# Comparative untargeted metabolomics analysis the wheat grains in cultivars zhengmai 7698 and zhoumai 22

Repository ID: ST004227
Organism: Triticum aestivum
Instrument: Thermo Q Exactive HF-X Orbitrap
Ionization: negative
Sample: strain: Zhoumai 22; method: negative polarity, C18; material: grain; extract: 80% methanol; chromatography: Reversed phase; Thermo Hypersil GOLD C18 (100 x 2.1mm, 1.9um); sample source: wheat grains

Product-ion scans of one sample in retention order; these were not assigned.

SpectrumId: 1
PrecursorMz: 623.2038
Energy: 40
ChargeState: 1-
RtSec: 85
mz_array: [59.0128, 113.0245, 119.0338, 281.0927, 300.9697, 301.0116, 426.7305, 485.0231, 597.7841]
intensity_array: [10.34, 17.49, 100.00, 44.36, 36.50, 24.65, 10.87, 11.26, 10.47]

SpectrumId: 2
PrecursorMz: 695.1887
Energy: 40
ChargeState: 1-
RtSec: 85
mz_array: [74.9746, 75.9962, 165.8064, 191.0208, 191.0580, 300.9813]
intensity_array: [18.40, 19.54, 18.24, 26.83, 78.37, 100.00]

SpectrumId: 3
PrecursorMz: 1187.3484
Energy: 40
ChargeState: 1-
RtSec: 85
mz_array: [101.0239, 165.9790, 179.0555, 197.1837, 300.9799, 549.3297, 711.1519, 728.3294, 1140.0681, 1151.3744]
intensity_array: [20.29, 11.57, 26.17, 12.87, 78.03, 17.15, 17.32, 15.45, 14.61, 100.00]

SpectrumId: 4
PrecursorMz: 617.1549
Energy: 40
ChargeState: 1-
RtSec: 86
mz_array: [60.0035, 68.9950, 110.9846, 112.9855, 120.0570, 196.0286, 301.0022]
intensity_array: [14.54, 30.74, 20.30, 61.13, 16.60, 16.02, 100.00]

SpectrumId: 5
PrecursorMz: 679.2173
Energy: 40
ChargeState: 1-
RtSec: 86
mz_array: [73.9455, 89.0345, 132.0406, 175.0465, 300.9818]
intensity_array: [12.66, 100.00, 78.61, 83.74, 73.34]

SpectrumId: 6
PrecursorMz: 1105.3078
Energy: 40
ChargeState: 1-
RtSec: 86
mz_array: [78.9585, 96.9691, 198.2160, 300.9762, 301.0360, 601.1471, 654.0356, 711.3835, 989.3177]
intensity_array: [47.44, 38.96, 20.15, 100.00, 41.24, 37.52, 20.10, 22.61, 25.34]

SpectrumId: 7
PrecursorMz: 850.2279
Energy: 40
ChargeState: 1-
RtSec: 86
mz_array: [78.9585, 104.0275, 137.8701, 247.2942, 300.9892, 303.7003, 346.0610, 467.0378, 671.0143, 711.1292]
intensity_array: [36.74, 8.72, 9.61, 11.51, 100.00, 9.92, 28.69, 9.47, 12.50, 17.61]

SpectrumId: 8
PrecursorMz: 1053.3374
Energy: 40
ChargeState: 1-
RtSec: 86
mz_array: [118.9659, 300.9990, 312.7217, 651.6721, 670.6539, 710.9284]
intensity_array: [10.89, 100.00, 9.58, 10.89, 13.50, 35.40]

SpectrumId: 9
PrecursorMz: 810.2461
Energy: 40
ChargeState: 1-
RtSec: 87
mz_array: [97.9684, 153.9430, 252.0329, 300.9655, 300.9996, 424.8244]
intensity_array: [31.42, 31.35, 32.76, 33.30, 100.00, 35.21]

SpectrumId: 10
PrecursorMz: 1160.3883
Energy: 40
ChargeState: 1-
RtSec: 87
mz_array: [134.0963, 142.9171, 300.9682, 301.0108, 338.8833, 539.1442, 626.1420, 710.2365]
intensity_array: [17.68, 18.26, 66.70, 100.00, 22.60, 27.71, 23.40, 38.48]

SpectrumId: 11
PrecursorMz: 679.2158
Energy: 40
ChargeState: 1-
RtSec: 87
mz_array: [72.0082, 89.0344, 132.0402, 175.0469, 300.9674, 301.0091]
intensity_array: [15.11, 87.26, 100.00, 63.43, 24.08, 56.40]

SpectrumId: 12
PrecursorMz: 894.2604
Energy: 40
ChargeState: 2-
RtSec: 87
mz_array: [192.5155, 221.5011, 221.5212, 300.9549, 301.0126, 311.7834, 497.6704, 601.3046, 709.3240, 1127.0405]
intensity_array: [29.05, 45.04, 48.19, 52.49, 100.00, 32.32, 27.78, 28.12, 34.08, 28.39]

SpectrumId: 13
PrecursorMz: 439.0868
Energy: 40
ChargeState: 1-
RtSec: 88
mz_array: [78.9578, 96.9599, 96.9692, 213.9216, 439.0872]
intensity_array: [29.47, 22.49, 100.00, 5.14, 6.50]

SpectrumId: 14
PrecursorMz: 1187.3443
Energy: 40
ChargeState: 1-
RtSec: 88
mz_array: [82.6025, 114.2317, 116.7482, 141.1921, 214.5888, 301.0053, 648.8790, 1151.3823]
intensity_array: [7.61, 7.81, 8.71, 8.83, 100.00, 19.13, 9.31, 51.81]

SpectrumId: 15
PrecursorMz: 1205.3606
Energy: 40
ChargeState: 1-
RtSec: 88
mz_array: [300.9836, 587.3782, 701.1922, 710.2020, 1012.0984]
intensity_array: [100.00, 16.21, 74.41, 22.58, 20.32]

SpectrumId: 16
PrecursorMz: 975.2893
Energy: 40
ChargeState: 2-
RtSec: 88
mz_array: [168.8760, 213.3330, 213.3592, 270.6116, 300.9973, 345.2179, 357.2064, 401.2699, 427.3709, 885.0538]
intensity_array: [12.22, 98.10, 100.00, 10.00, 54.88, 11.27, 10.75, 10.86, 11.01, 11.58]

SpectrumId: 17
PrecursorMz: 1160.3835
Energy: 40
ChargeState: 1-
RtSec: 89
mz_array: [300.9891, 539.1444, 704.9285, 710.7882, 754.9052, 1136.6454]
intensity_array: [100.00, 13.98, 11.41, 24.13, 10.31, 10.53]

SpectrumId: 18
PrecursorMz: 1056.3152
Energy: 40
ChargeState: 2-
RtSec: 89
mz_array: [177.5768, 178.6691, 300.9878, 503.1628, 709.5058, 709.6276, 1105.1727, 1294.1433]
intensity_array: [12.67, 10.63, 100.00, 15.48, 14.82, 24.73, 13.70, 14.55]

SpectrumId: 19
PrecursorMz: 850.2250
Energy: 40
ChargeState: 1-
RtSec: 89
mz_array: [78.9584, 96.9691, 300.9670, 301.0088, 325.8286, 346.0567, 540.5157]
intensity_array: [69.38, 18.24, 36.52, 55.18, 17.13, 100.00, 18.66]

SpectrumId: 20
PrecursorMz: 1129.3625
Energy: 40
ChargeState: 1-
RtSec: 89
mz_array: [85.9133, 146.1242, 216.0567, 237.0177, 300.9786, 301.0110, 565.1611, 625.2105]
intensity_array: [33.96, 30.57, 32.10, 35.89, 81.20, 36.65, 49.15, 100.00]

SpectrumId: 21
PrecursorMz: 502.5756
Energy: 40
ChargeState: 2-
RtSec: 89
mz_array: [71.0126, 89.0232, 101.0234, 113.0231, 119.0349, 161.0458, 179.0553, 221.0659, 300.9848, 710.1434]
intensity_array: [45.91, 100.00, 40.88, 45.40, 25.10, 18.88, 76.73, 67.58, 63.01, 19.30]

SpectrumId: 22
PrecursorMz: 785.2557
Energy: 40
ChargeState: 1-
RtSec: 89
mz_array: [166.2061, 281.0916, 300.9709, 301.0151, 710.4878]
intensity_array: [19.54, 48.17, 100.00, 69.19, 48.44]

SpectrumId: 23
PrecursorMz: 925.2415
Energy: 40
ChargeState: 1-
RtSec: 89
mz_array: [78.9585, 96.9600, 96.9692, 290.7714, 300.9885, 711.2556]
intensity_array: [14.86, 13.04, 14.49, 10.53, 100.00, 28.83]

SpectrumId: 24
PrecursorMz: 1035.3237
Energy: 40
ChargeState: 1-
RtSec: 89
mz_array: [89.9843, 300.9365, 300.9999, 711.3496, 768.8536, 812.2432]
intensity_array: [18.76, 19.76, 100.00, 27.91, 19.19, 26.32]

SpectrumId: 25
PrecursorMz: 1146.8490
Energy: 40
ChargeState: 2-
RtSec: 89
mz_array: [290.5992, 300.9762, 301.0189, 364.5537, 711.9742, 813.6941, 1121.1733, 1261.9382, 1356.4811, 1981.5316]
intensity_array: [13.38, 100.00, 34.42, 14.31, 38.60, 15.93, 12.67, 13.28, 15.28, 14.36]

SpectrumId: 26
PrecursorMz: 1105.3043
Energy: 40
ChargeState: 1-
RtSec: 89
mz_array: [78.9583, 96.9691, 105.0433, 108.0185, 262.1801, 300.9769, 459.9360, 601.1419, 709.8643]
intensity_array: [34.16, 48.95, 18.27, 18.57, 18.66, 100.00, 21.02, 49.58, 43.26]

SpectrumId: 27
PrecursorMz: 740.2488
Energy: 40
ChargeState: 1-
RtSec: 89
mz_array: [83.0203, 116.0350, 127.9989, 236.0811, 300.9922, 316.1852, 481.9442]
intensity_array: [19.20, 36.65, 18.63, 66.75, 100.00, 21.07, 21.53]

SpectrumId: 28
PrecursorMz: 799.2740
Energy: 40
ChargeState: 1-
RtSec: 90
mz_array: [103.8560, 115.0024, 133.0132, 144.8560, 211.1513, 295.1048, 300.9690, 301.0302, 336.3913, 754.2108]
intensity_array: [8.11, 44.90, 100.00, 7.87, 8.28, 19.32, 24.98, 14.28, 11.56, 9.03]

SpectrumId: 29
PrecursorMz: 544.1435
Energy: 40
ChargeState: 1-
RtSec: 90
mz_array: [59.0127, 101.0234, 147.9350, 228.7854, 237.9205, 300.9836, 506.1762, 544.1461]
intensity_array: [22.64, 13.01, 13.90, 16.88, 15.54, 100.00, 56.01, 81.93]

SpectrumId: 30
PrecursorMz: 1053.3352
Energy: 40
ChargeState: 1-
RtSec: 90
mz_array: [77.0976, 129.8566, 300.8872, 300.9816, 711.8254]
intensity_array: [17.20, 13.83, 21.42, 100.00, 21.77]

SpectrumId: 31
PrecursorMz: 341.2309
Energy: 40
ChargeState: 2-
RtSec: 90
mz_array: [59.0126, 71.0126, 85.0284, 89.0232, 101.0232, 113.0232, 119.0338, 143.0341, 161.0447, 179.0554]
intensity_array: [81.52, 49.06, 6.89, 100.00, 33.93, 31.36, 42.13, 9.44, 13.16, 61.86]

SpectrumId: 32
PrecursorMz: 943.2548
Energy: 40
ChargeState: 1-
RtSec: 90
mz_array: [79.0556, 300.9705, 301.0135, 574.6309, 710.1139, 710.2389]
intensity_array: [27.34, 100.00, 88.92, 33.98, 47.46, 34.47]

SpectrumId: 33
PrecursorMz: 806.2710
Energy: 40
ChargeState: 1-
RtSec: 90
mz_array: [300.9656, 301.0087, 357.8300, 490.2979, 536.9943, 585.5139, 711.2707, 781.5760]
intensity_array: [74.46, 100.00, 28.96, 29.71, 31.03, 30.05, 49.49, 27.61]

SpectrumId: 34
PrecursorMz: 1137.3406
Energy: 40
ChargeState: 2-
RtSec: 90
mz_array: [168.0974, 202.1517, 207.0003, 210.5268, 221.5039, 221.5256, 300.9543, 301.0136, 301.0784, 712.3842]
intensity_array: [30.62, 27.66, 28.71, 29.30, 59.28, 62.30, 90.62, 100.00, 27.73, 40.53]

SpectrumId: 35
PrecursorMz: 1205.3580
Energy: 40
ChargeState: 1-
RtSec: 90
mz_array: [146.0317, 194.9819, 259.1453, 300.9921, 362.7793, 367.2355, 423.1920, 590.1057, 701.1921, 710.1847]
intensity_array: [14.15, 13.18, 13.54, 100.00, 13.23, 15.03, 13.62, 14.36, 19.37, 31.57]

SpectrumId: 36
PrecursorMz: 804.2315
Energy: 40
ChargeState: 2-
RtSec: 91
mz_array: [127.0875, 174.1143, 213.7316, 213.7559, 233.1969, 301.0038, 486.1583, 713.0834]
intensity_array: [6.19, 6.72, 11.65, 100.00, 6.13, 24.89, 7.53, 6.17]

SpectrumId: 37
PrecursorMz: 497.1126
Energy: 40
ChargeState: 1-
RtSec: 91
mz_array: [72.9920, 112.9852, 115.0031, 133.0132, 136.9846, 154.9953, 300.9754, 301.0173, 341.1134, 497.1128]
intensity_array: [14.53, 7.88, 3.59, 18.70, 67.04, 100.00, 12.30, 6.84, 3.38, 27.15]

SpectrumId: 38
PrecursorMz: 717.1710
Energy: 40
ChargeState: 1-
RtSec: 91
mz_array: [87.0077, 118.0542, 127.0019, 213.0010, 300.9662, 301.0079, 502.2921, 549.5009, 658.6048, 710.8268]
intensity_array: [88.53, 21.13, 23.62, 100.00, 43.31, 97.75, 20.57, 21.11, 18.44, 48.27]

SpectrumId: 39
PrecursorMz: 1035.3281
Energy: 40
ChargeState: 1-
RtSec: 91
mz_array: [300.9785, 330.0191, 620.7614, 717.3491]
intensity_array: [100.00, 8.93, 9.48, 27.47]

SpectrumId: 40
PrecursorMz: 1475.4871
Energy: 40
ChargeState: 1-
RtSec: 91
mz_array: [179.0551, 284.7484, 300.9455, 301.0066, 301.0669, 487.7985, 577.9692, 717.2411, 1028.9810, 1475.4753]
intensity_array: [12.60, 8.74, 23.57, 46.46, 10.92, 10.44, 8.75, 11.14, 9.14, 100.00]

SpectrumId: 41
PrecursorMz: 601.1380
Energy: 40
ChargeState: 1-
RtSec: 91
mz_array: [78.9579, 96.9599, 96.9693, 300.9873, 601.1362]
intensity_array: [44.38, 44.56, 100.00, 3.99, 11.54]

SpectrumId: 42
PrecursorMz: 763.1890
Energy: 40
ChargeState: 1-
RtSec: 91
mz_array: [78.9579, 96.9598, 96.9693, 109.0918, 258.7648, 300.9594, 301.0015, 477.1747, 529.5591, 714.6885]
intensity_array: [80.62, 76.61, 100.00, 3.27, 3.81, 5.32, 37.94, 3.47, 3.44, 11.43]

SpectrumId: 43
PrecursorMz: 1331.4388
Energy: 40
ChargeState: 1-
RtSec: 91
mz_array: [213.7546, 213.7816, 213.8630, 300.9782, 301.0294, 547.6951, 636.7227, 665.2139, 714.7919, 827.2634]
intensity_array: [24.49, 17.53, 11.46, 100.00, 21.94, 11.40, 13.11, 40.23, 24.43, 14.76]

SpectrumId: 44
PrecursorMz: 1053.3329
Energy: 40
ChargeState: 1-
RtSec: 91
mz_array: [78.9512, 78.9874, 166.1522, 199.1692, 301.0099, 597.2409]
intensity_array: [30.59, 34.47, 32.52, 31.45, 100.00, 39.58]

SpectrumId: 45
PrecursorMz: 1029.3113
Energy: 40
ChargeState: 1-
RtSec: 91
mz_array: [162.0540, 210.9412, 243.0509, 300.9692, 301.0136, 384.0074, 457.7472, 525.1518, 709.7356]
intensity_array: [21.23, 22.51, 41.14, 79.74, 69.48, 24.08, 24.56, 100.00, 47.34]

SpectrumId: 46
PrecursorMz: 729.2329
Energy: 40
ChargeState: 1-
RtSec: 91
mz_array: [61.9874, 87.8880, 166.2019, 178.9282, 206.9323, 280.7082, 300.9907, 377.2352, 709.6440, 709.7581]
intensity_array: [16.41, 13.05, 12.48, 13.46, 12.07, 13.60, 100.00, 13.85, 21.97, 14.39]

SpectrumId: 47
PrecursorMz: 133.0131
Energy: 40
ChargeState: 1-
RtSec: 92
mz_array: [62.0482, 71.9604, 75.0291, 95.9232, 98.0975, 99.0490, 114.1031, 122.0365, 129.9586, 131.1631]
intensity_array: [81.35, 83.54, 79.59, 79.44, 100.00, 91.60, 78.08, 82.13, 83.50, 84.86]

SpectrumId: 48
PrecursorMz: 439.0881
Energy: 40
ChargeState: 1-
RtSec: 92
mz_array: [78.9578, 96.9598, 96.9692, 439.0860]
intensity_array: [30.83, 43.12, 100.00, 6.56]

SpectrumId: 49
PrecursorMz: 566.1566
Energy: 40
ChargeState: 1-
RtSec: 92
mz_array: [61.9872, 214.0471, 214.0734, 300.9993]
intensity_array: [100.00, 16.86, 8.45, 7.02]

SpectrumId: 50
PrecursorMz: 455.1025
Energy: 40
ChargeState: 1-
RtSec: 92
mz_array: [68.9950, 112.9843, 213.7677, 213.9860, 214.0131, 214.0439, 214.0785, 300.9663, 301.0080, 341.1134]
intensity_array: [9.79, 100.00, 10.24, 9.50, 10.97, 53.22, 11.39, 10.90, 17.70, 8.56]

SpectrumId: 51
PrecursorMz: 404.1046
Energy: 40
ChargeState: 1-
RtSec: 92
mz_array: [61.9872, 96.9525, 96.9589, 117.8832, 187.1612, 300.9857, 330.9664]
intensity_array: [100.00, 3.96, 24.57, 2.02, 2.40, 4.14, 2.21]

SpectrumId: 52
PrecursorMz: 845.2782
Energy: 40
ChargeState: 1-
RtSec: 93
mz_array: [134.1007, 300.9867, 386.2057, 418.0906, 419.5150, 503.1699, 641.2797, 709.5065, 840.6476]
intensity_array: [13.78, 100.00, 13.37, 14.66, 14.87, 52.15, 19.25, 18.76, 15.06]

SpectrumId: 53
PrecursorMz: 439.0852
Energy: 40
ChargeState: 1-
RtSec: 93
mz_array: [78.9579, 96.9598, 96.9692, 300.9924, 439.0860]
intensity_array: [31.23, 54.35, 100.00, 4.90, 6.41]

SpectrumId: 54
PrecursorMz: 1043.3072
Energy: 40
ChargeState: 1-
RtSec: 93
mz_array: [93.9190, 130.1544, 215.2390, 215.2650, 300.9750, 301.0102, 458.7544, 539.1499]
intensity_array: [12.16, 10.80, 40.19, 100.00, 28.59, 15.08, 14.66, 32.13]

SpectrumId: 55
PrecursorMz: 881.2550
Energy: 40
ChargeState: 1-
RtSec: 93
mz_array: [73.0546, 108.9118, 172.8165, 215.8365, 215.8633, 237.0950, 300.9669, 301.0029, 631.6033, 663.9171]
intensity_array: [19.37, 19.29, 22.06, 100.00, 90.92, 21.48, 28.91, 32.84, 18.88, 19.60]

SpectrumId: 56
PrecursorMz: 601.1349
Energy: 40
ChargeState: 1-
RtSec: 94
mz_array: [78.9579, 96.9597, 96.9692, 170.1611, 300.9894, 318.9288, 505.8289, 533.6393, 601.1404]
intensity_array: [47.29, 71.04, 100.00, 2.37, 11.73, 2.20, 2.11, 2.19, 8.75]

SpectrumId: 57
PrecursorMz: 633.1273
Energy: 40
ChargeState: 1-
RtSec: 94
mz_array: [128.0354, 129.0190, 129.0386, 300.9734, 301.0157, 503.1712]
intensity_array: [78.47, 25.10, 25.42, 100.00, 54.15, 60.50]

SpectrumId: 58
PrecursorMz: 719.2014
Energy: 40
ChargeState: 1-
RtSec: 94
mz_array: [56.9714, 290.9841, 300.9685, 301.0162, 710.4108]
intensity_array: [30.32, 32.76, 100.00, 73.58, 31.86]

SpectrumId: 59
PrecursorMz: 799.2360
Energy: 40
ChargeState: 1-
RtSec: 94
mz_array: [60.9419, 71.0134, 82.8889, 115.0022, 133.0132, 190.9314, 300.9777, 440.7139, 710.5790]
intensity_array: [10.19, 18.20, 8.39, 44.80, 100.00, 9.44, 36.11, 10.94, 19.27]

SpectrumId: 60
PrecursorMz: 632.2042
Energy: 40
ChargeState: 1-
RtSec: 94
mz_array: [128.0341, 214.1418, 300.9976, 503.1698, 555.9268]
intensity_array: [100.00, 72.61, 20.12, 11.62, 5.82]

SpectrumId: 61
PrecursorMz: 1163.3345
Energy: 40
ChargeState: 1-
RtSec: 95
mz_array: [81.9396, 136.9862, 152.1254, 300.9890, 390.7375, 624.7828, 659.1683, 709.2664, 709.3894, 737.0269]
intensity_array: [11.13, 15.42, 13.22, 100.00, 12.28, 12.79, 23.83, 24.33, 15.47, 14.26]

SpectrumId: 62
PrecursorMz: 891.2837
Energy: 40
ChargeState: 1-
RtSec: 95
mz_array: [79.9406, 80.9173, 214.1464, 214.1826, 214.2079, 300.9940, 496.8206, 499.4511]
intensity_array: [9.99, 9.35, 11.76, 100.00, 68.41, 49.17, 10.27, 11.90]

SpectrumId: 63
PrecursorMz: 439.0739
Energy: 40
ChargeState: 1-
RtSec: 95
mz_array: [78.9577, 96.9598, 96.9692, 301.0039]
intensity_array: [33.91, 69.53, 100.00, 3.87]

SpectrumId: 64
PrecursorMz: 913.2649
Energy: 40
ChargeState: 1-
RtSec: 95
mz_array: [129.9263, 213.9263, 213.9524, 243.1575, 301.0034, 515.7914]
intensity_array: [11.89, 100.00, 81.01, 10.42, 37.48, 11.78]

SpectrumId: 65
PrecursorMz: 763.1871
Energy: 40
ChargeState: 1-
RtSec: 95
mz_array: [78.9579, 96.9598, 96.9692, 300.9759, 301.0175, 489.4620, 585.3339, 633.4461, 711.0392]
intensity_array: [53.56, 100.00, 70.90, 13.16, 6.30, 3.89, 3.29, 3.21, 3.54]

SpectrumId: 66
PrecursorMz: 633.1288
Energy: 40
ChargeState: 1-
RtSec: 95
mz_array: [102.8505, 128.0349, 138.9276, 141.8224, 143.1469, 203.8945, 260.2831, 300.9789, 314.9534, 503.1693]
intensity_array: [44.21, 63.28, 29.44, 29.83, 30.91, 30.37, 31.54, 100.00, 37.84, 54.20]

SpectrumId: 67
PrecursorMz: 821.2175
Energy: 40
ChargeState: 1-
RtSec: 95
mz_array: [111.9585, 115.0035, 133.0146, 136.9858, 230.0554, 235.8826, 241.0048, 281.1393, 300.9997, 711.1902]
intensity_array: [18.82, 36.28, 58.40, 33.23, 20.51, 22.58, 23.38, 19.04, 100.00, 27.95]

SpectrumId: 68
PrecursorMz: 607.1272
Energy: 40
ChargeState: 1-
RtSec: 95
mz_array: [50.9213, 59.0131, 78.9584, 102.9565, 103.0023, 215.1272, 215.1536, 300.9722, 301.0084, 522.6392]
intensity_array: [11.82, 42.14, 26.46, 36.69, 72.71, 66.11, 100.00, 26.81, 27.91, 14.70]

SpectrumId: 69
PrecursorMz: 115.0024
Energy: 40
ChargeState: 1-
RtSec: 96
mz_array: [62.4276, 71.0127, 85.5103, 99.8905, 115.0033]
intensity_array: [18.96, 100.00, 10.60, 9.99, 26.54]

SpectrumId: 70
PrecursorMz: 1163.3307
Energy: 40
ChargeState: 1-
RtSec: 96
mz_array: [133.0137, 136.9851, 300.9696, 301.0099, 327.0545, 374.0634, 494.3324, 620.9450, 659.1688, 873.7055]
intensity_array: [39.55, 32.54, 57.76, 100.00, 36.74, 36.52, 41.89, 34.59, 64.11, 41.19]

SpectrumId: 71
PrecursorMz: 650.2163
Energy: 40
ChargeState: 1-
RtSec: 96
mz_array: [62.5953, 136.3406, 146.0446, 147.1360, 157.4812, 165.4955, 199.3774, 300.9979]
intensity_array: [33.96, 8.94, 52.00, 10.95, 9.82, 9.30, 10.99, 100.00]

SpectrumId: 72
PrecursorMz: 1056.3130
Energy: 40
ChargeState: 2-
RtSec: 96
mz_array: [147.9157, 150.0427, 187.5648, 203.9069, 300.9677, 301.0106, 413.8979, 710.5240, 1462.0909, 1974.2584]
intensity_array: [22.89, 23.21, 23.74, 25.46, 76.66, 100.00, 27.34, 56.84, 26.73, 26.93]

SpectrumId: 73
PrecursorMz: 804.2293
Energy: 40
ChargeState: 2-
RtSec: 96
mz_array: [160.1090, 213.9286, 213.9536, 300.9969, 306.5713, 425.6619, 497.1541, 818.1830, 1026.4755]
intensity_array: [7.62, 100.00, 10.09, 28.05, 6.48, 7.20, 6.60, 7.51, 7.29]

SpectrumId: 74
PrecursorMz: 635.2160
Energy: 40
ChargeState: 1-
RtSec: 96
mz_array: [85.0521, 113.0354, 131.0466, 213.2712, 229.8725, 300.9698, 301.0135, 399.9449]
intensity_array: [16.69, 34.30, 59.67, 17.21, 17.29, 100.00, 87.30, 16.92]

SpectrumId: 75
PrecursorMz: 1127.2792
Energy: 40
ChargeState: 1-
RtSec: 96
mz_array: [103.0062, 220.0432, 300.9906, 320.9380, 529.3405, 623.1280, 639.6876, 710.7504]
intensity_array: [16.03, 14.58, 100.00, 17.71, 15.52, 46.78, 16.25, 32.08]

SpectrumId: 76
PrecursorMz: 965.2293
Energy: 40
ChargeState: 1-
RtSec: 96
mz_array: [149.5818, 162.3512, 213.3158, 228.4634, 300.9892]
intensity_array: [4.38, 4.69, 100.00, 4.78, 28.00]

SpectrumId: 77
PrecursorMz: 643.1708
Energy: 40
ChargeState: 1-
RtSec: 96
mz_array: [78.9585, 84.0616, 100.0704, 106.0967, 300.9943, 363.9667]
intensity_array: [14.70, 14.09, 13.60, 14.65, 100.00, 15.86]

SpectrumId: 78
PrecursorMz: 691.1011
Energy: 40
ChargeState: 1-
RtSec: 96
mz_array: [300.9724, 301.0150, 325.2816, 337.8575, 372.6769, 572.1033]
intensity_array: [100.00, 48.83, 14.65, 14.90, 18.14, 15.95]

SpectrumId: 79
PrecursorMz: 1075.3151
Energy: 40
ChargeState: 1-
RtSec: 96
mz_array: [114.8498, 301.0013, 308.7948, 352.7155, 494.3362, 605.3093, 971.3566]
intensity_array: [15.15, 100.00, 16.70, 14.03, 16.42, 15.99, 19.70]

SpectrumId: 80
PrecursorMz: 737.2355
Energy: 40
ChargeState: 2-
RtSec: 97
mz_array: [124.4397, 156.6075, 221.5147, 221.5367, 236.3703, 300.9642, 301.0102, 710.7963, 737.2416]
intensity_array: [27.73, 32.81, 62.60, 61.18, 35.35, 54.69, 83.59, 26.73, 100.00]

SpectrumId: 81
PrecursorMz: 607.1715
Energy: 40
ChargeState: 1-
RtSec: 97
mz_array: [59.0128, 78.9583, 79.0541, 102.9562, 103.0022, 159.1656, 182.8848, 300.9669, 301.0095, 422.2976]
intensity_array: [38.38, 32.23, 19.82, 43.95, 100.00, 23.50, 20.57, 52.20, 96.34, 27.37]

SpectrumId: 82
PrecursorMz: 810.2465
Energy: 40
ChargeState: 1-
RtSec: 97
mz_array: [77.9699, 110.8473, 301.0011, 481.7613, 482.3397]
intensity_array: [45.58, 42.90, 100.00, 63.57, 48.05]

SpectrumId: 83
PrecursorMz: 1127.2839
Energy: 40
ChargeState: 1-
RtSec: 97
mz_array: [86.8955, 177.0217, 296.8548, 300.9951, 329.2581, 623.1195, 709.5961]
intensity_array: [11.46, 14.34, 12.30, 100.00, 14.72, 33.52, 24.37]

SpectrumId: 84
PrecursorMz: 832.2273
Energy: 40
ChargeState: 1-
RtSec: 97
mz_array: [58.6755, 62.5350, 62.5382, 157.7343, 287.3854, 300.9773, 709.6743, 710.5626]
intensity_array: [15.11, 17.65, 32.93, 14.01, 15.09, 100.00, 51.17, 16.72]

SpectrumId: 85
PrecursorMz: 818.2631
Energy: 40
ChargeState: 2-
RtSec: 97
mz_array: [200.0159, 210.8317, 300.9785, 509.7346, 606.0208, 710.5677, 818.2683, 1516.8164]
intensity_array: [23.24, 23.34, 100.00, 26.10, 25.83, 40.99, 35.86, 24.48]

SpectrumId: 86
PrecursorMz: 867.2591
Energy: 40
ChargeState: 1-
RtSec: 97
mz_array: [68.9518, 98.9216, 300.9691, 301.0129, 354.0498, 463.6873, 470.9980, 525.1464, 714.2902, 714.4384]
intensity_array: [14.12, 13.84, 93.46, 100.00, 13.92, 19.17, 16.53, 21.04, 28.42, 25.73]

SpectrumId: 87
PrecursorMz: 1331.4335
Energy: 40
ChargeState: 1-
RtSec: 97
mz_array: [266.9558, 300.9203, 300.9767, 301.0388, 301.0951, 714.3726]
intensity_array: [21.36, 16.83, 100.00, 49.05, 21.46, 20.06]

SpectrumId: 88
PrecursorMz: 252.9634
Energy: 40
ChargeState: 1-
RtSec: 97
mz_array: [71.0126, 72.9923, 89.0238, 96.9589, 115.0025, 133.0132, 214.2650, 252.9632]
intensity_array: [9.23, 2.57, 2.20, 14.59, 34.77, 100.00, 4.25, 9.05]

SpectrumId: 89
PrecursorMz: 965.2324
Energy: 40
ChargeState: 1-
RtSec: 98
mz_array: [88.0262, 93.0387, 300.9864, 301.0466, 312.1668]
intensity_array: [17.98, 17.77, 100.00, 34.38, 23.56]

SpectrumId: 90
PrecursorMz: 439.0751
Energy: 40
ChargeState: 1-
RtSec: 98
mz_array: [78.9578, 96.9599, 96.9693, 214.1933]
intensity_array: [31.98, 74.85, 100.00, 3.86]

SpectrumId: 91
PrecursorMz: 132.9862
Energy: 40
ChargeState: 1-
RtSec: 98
mz_array: [50.6548, 59.3214, 62.6041, 62.6076, 83.3304]
intensity_array: [34.67, 35.79, 51.42, 100.00, 32.32]

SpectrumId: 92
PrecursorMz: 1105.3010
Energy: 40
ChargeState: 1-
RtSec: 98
mz_array: [88.9323, 170.1527, 300.9912, 593.8984, 646.9074, 709.9908]
intensity_array: [15.77, 14.15, 100.00, 15.52, 14.75, 26.07]

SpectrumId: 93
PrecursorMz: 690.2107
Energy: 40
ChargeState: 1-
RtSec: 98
mz_array: [60.9669, 100.0398, 124.9159, 139.8431, 142.0509, 245.0243, 300.9683, 301.0098, 397.1228, 471.1876]
intensity_array: [34.01, 66.46, 38.21, 47.44, 77.69, 36.18, 85.21, 100.00, 46.61, 40.99]

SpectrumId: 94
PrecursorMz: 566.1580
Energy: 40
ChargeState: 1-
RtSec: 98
mz_array: [56.0713, 61.9871, 116.1156, 213.7638, 213.7931, 300.9763, 301.0187, 379.0349, 439.7971]
intensity_array: [4.31, 100.00, 4.48, 7.31, 4.44, 16.93, 9.68, 4.24, 5.13]

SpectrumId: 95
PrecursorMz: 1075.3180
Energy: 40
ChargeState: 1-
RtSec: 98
mz_array: [82.0110, 177.8067, 222.8173, 280.1348, 301.0025, 710.6202]
intensity_array: [17.91, 19.86, 17.03, 18.26, 100.00, 32.93]

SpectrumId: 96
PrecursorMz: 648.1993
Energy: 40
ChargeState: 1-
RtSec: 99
mz_array: [66.9135, 73.0896, 82.0294, 93.0395, 144.0312, 292.6904, 301.0021, 526.8358, 571.6776, 628.4967]
intensity_array: [19.41, 16.20, 21.00, 16.72, 73.68, 20.41, 100.00, 20.59, 18.03, 17.98]

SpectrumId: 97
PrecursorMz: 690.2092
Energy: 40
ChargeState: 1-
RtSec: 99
mz_array: [100.0397, 112.9087, 142.0515, 219.1460, 219.1665, 219.1885, 300.9537, 301.0053, 593.7754, 599.3933]
intensity_array: [42.75, 27.25, 51.12, 55.42, 48.27, 29.69, 43.75, 100.00, 26.66, 25.20]

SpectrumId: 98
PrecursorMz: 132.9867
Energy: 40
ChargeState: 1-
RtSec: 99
mz_array: [57.2239, 57.4181, 57.8878, 60.0866, 62.4806, 62.4837, 93.8877]
intensity_array: [48.02, 46.92, 52.98, 44.34, 100.00, 52.73, 48.80]

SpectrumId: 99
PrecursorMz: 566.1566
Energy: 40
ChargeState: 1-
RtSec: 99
mz_array: [51.9280, 61.9872, 96.9351, 300.9676, 301.0118, 305.7450, 330.0971, 371.7012, 456.8662]
intensity_array: [3.97, 100.00, 4.73, 18.60, 22.62, 4.27, 4.23, 4.90, 4.32]

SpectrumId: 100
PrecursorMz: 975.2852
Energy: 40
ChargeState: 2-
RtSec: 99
mz_array: [134.6143, 221.5189, 221.5402, 237.9696, 300.9910, 351.8283, 506.5974, 710.4175, 823.2828]
intensity_array: [18.73, 33.76, 43.63, 17.27, 100.00, 17.41, 20.31, 26.68, 21.61]

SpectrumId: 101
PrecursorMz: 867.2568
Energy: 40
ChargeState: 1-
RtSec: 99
mz_array: [61.0780, 73.0716, 97.1307, 300.9962, 406.9603, 519.2849, 709.5946, 709.7230, 740.3872]
intensity_array: [10.55, 12.14, 13.95, 100.00, 12.74, 14.67, 25.05, 13.65, 13.73]

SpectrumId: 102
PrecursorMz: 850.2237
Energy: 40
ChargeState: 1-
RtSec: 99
mz_array: [300.9663, 301.0102, 346.0656, 355.2682, 392.3427, 500.8080, 710.5712]
intensity_array: [66.99, 100.00, 18.85, 18.55, 20.40, 19.89, 38.55]

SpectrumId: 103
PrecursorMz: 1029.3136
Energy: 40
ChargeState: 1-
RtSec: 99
mz_array: [97.9414, 243.0495, 300.9853, 396.7097, 525.1435, 628.5965, 678.2964, 710.1234, 765.7001, 785.6578]
intensity_array: [16.35, 20.02, 100.00, 19.23, 79.83, 18.99, 16.87, 19.10, 19.45, 18.99]

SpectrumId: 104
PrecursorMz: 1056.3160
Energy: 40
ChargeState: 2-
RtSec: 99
mz_array: [169.1156, 300.9969, 709.8696, 729.7869]
intensity_array: [9.75, 100.00, 28.34, 12.89]

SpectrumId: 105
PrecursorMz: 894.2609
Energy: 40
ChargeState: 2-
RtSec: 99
mz_array: [213.6497, 213.6805, 213.7001, 213.7201, 213.7415, 213.7681, 300.9995, 649.2804, 709.7815, 1016.2598]
intensity_array: [16.17, 22.42, 81.45, 100.00, 40.50, 18.25, 98.73, 18.31, 16.05, 17.11]

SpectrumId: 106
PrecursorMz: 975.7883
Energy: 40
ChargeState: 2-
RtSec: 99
mz_array: [185.5154, 300.9982, 567.1817, 709.6322, 709.7549, 980.2922]
intensity_array: [14.28, 100.00, 17.49, 26.95, 17.61, 20.18]

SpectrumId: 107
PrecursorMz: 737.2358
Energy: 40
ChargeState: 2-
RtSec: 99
mz_array: [113.0222, 129.3793, 179.0547, 221.5158, 221.5375, 287.3611, 300.9489, 300.9660, 301.0068, 1115.9097]
intensity_array: [49.68, 42.49, 61.98, 100.00, 87.19, 46.77, 48.29, 48.67, 99.05, 46.80]

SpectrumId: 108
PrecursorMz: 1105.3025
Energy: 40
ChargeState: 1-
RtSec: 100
mz_array: [78.9584, 96.9689, 121.0735, 300.9684, 301.0109, 511.8229, 708.1808, 709.7491, 816.1007]
intensity_array: [20.29, 22.13, 22.00, 77.69, 100.00, 26.83, 24.23, 37.99, 27.10]

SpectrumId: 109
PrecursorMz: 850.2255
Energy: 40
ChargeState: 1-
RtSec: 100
mz_array: [78.9585, 121.0797, 179.1983, 182.0099, 213.9194, 213.9445, 300.9729, 301.0127, 304.3251, 572.9247]
intensity_array: [9.64, 6.70, 6.06, 6.48, 11.87, 100.00, 17.87, 12.90, 7.23, 7.18]

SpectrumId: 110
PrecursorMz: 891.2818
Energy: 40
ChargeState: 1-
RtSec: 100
mz_array: [152.0986, 237.8079, 300.9836, 356.7924, 478.3621, 710.5199, 823.3000]
intensity_array: [10.61, 11.56, 100.00, 11.35, 12.12, 31.91, 13.54]

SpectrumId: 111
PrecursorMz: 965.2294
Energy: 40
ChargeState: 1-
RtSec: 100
mz_array: [300.9715, 301.0148, 336.3679, 488.7208, 528.5295, 710.5215, 741.6636, 748.2087, 862.3943]
intensity_array: [100.00, 69.24, 16.59, 20.80, 21.02, 51.07, 17.44, 19.75, 18.68]

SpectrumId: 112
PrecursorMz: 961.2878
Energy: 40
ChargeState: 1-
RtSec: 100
mz_array: [110.0914, 161.1664, 300.9264, 300.9918, 710.4813, 813.5162]
intensity_array: [17.70, 18.62, 17.27, 100.00, 19.51, 19.86]

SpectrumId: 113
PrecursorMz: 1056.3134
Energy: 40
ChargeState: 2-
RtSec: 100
mz_array: [191.2574, 228.9045, 277.5825, 300.9861, 329.4102, 709.8491, 1259.1637]
intensity_array: [11.71, 10.96, 12.85, 100.00, 12.04, 25.73, 12.84]

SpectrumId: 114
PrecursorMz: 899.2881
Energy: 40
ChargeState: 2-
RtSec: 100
mz_array: [171.9467, 214.1791, 214.2049, 215.9921, 269.2162, 300.9879, 431.7127, 440.7453, 961.7408, 1484.6843]
intensity_array: [11.77, 100.00, 64.45, 10.04, 10.41, 51.71, 11.61, 10.78, 13.94, 12.54]

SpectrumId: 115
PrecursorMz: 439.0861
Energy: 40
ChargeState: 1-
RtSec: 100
mz_array: [78.9578, 96.9599, 96.9693, 300.9733, 301.0173, 439.0863]
intensity_array: [33.57, 86.28, 100.00, 5.67, 2.66, 6.48]

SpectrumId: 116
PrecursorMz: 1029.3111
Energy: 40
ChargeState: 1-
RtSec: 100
mz_array: [97.1170, 162.1145, 251.2400, 301.0022, 388.9746, 495.3780, 525.1489]
intensity_array: [25.61, 25.02, 26.34, 100.00, 25.37, 28.39, 80.81]

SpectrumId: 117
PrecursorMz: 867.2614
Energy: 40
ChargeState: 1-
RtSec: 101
mz_array: [300.9673, 301.0084, 374.2401, 438.3607, 470.1549, 649.5281]
intensity_array: [61.28, 100.00, 31.42, 29.57, 31.25, 34.99]

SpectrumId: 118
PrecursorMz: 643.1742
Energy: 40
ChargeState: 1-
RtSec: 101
mz_array: [87.0080, 243.0317, 271.0178, 300.9759, 301.0226, 380.8960]
intensity_array: [98.78, 54.74, 58.84, 100.00, 68.36, 57.62]
